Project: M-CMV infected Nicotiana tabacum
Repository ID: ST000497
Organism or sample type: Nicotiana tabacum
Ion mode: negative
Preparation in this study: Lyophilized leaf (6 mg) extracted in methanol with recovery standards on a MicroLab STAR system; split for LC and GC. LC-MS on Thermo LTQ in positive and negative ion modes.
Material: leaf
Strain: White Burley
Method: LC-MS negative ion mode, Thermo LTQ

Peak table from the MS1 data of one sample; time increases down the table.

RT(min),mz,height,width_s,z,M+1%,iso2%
4.79,709.6,8.6e2,3,-,-,-
4.79,666.4,7.7e2,6,-,-,-
4.79,538.2,7.0e2,3,-,-,-
4.79,707.6,6.6e2,6,-,-,-
4.80,655.6,1.1e3,3,-,-,-
4.80,604.9,9.2e2,3,-,-,-
4.80,478.5,8.5e2,14,-,-,-
4.80,596.5,8.4e2,12,-,-,-
4.80,341.2,7.7e2,2,-,-,-
4.80,710.6,7.0e2,3,-,-,-
4.80,434.1,6.2e2,9,-,-,-
4.81,423.3,2.0e3,2,1,35,-
4.81,484.2,8.1e2,5,-,-,-
4.81,632.8,7.3e2,5,-,-,-
4.81,598.5,6.7e2,11,-,-,-
4.81,472.7,6.2e2,7,-,-,-
4.81,353.2,9.4e2,5,-,-,-
4.81,451.1,8.8e2,4,-,-,-
4.81,433.2,7.4e2,6,-,-,-
4.81,562.4,7.2e2,4,-,-,-
4.81,326.0,6.8e2,2,-,-,-
4.81,583.2,6.7e2,3,-,-,-
4.82,439.9,9.4e2,5,-,-,-
4.82,574.9,8.1e2,4,-,-,-
4.82,330.1,7.3e2,3,-,-,-
4.82,396.0,7.1e2,6,-,-,-
4.82,409.2,6.9e2,3,-,-,-
4.82,688.6,6.3e2,4,-,-,-
4.82,408.0,6.3e2,4,-,-,-
4.83,508.3,1.4e3,3,1,38,-
4.83,266.4,1.0e3,14,-,-,-
4.83,791.4,9.1e2,2,-,-,-
4.83,385.1,8.9e2,7,-,-,-
4.83,469.4,8.8e2,3,-,-,-
4.83,392.9,8.0e2,3,-,-,-
4.83,568.4,7.6e2,7,-,-,-
4.83,480.3,7.5e2,10,-,-,-
4.83,613.2,7.3e2,5,-,-,-
4.83,525.5,6.9e2,5,-,-,-
4.83,427.0,6.7e2,8,-,-,-
4.83,624.0,6.4e2,6,-,-,-
4.84,343.3,3.2e3,2,-,-,-
4.84,567.9,7.4e2,5,-,-,-
4.84,604.4,6.7e2,6,-,-,-
4.85,312.3,3.2e3,2,-,-,-
4.85,96.2,1.6e3,12,-,-,-
4.85,351.3,1.4e3,3,-,-,-
4.85,373.4,1.1e3,5,-,-,-
4.85,736.5,8.8e2,4,-,-,-
4.85,366.2,6.8e2,6,-,-,-
4.85,429.0,6.5e2,3,-,-,-
4.85,669.7,6.5e2,3,1,68,-
4.85,645.2,1.2e3,3,-,-,-
4.85,440.9,1.2e3,6,-,-,-
4.85,387.0,1.0e3,6,-,-,-
4.85,707.1,6.4e2,3,-,-,-
4.85,353.7,6.3e2,4,-,-,-
4.85,673.3,6.3e2,10,-,-,-
4.85,278.4,6.2e2,7,-,-,-
4.86,82.4,2.2e3,2,-,-,-
4.86,645.7,1.4e3,4,-,-,-
4.86,454.9,9.0e2,2,-,-,-
4.86,502.5,8.5e2,6,-,-,-
4.86,483.5,8.5e2,3,-,-,-
4.86,686.7,8.1e2,7,-,-,-
4.86,500.4,8.1e2,5,-,-,-
4.86,517.1,6.8e2,9,-,-,-
4.86,704.8,6.3e2,4,-,-,-
4.87,357.5,1.6e3,3,-,-,-
4.87,352.8,1.2e3,7,-,-,-
4.87,282.3,1.1e3,4,-,-,-
4.87,965.5,1.0e3,5,-,-,-
4.87,355.3,9.9e2,6,-,-,-
4.87,579.4,6.7e2,13,-,-,-
4.87,519.3,6.6e2,2,-,-,-
4.88,521.4,2.8e3,4,1,37,-
4.88,372.2,1.1e3,5,-,-,-
4.88,750.5,9.5e2,5,-,-,-
4.88,491.9,7.5e2,5,-,-,-
4.88,435.3,6.6e2,3,-,-,-
4.89,505.3,4.4e3,2,1,33,-
4.89,588.9,2.4e3,3,-,-,-
4.89,619.4,2.0e3,1,1,29,-
4.89,489.3,1.4e3,2,-,-,-
4.89,363.1,7.9e2,9,-,-,-
4.89,887.4,7.4e2,3,-,-,-
4.89,794.3,6.2e2,5,-,-,-
4.89,425.2,2.1e3,2,1,35,-
4.89,924.7,1.3e3,1,-,-,-
4.89,672.6,7.1e2,2,-,-,-
4.89,587.5,7.0e2,8,-,-,-
4.89,543.4,6.9e2,11,-,-,-
4.90,423.3,5.4e3,1,1,34,-
4.90,325.2,4.0e3,2,1,19,-
4.90,371.1,1.6e3,6,-,-,-
4.90,286.7,1.1e3,4,-,-,-
4.90,602.6,1.0e3,4,-,-,-
4.90,628.6,9.2e2,7,-,-,-
4.90,734.2,8.5e2,11,-,-,-
4.91,315.3,4.6e3,2,-,-,-
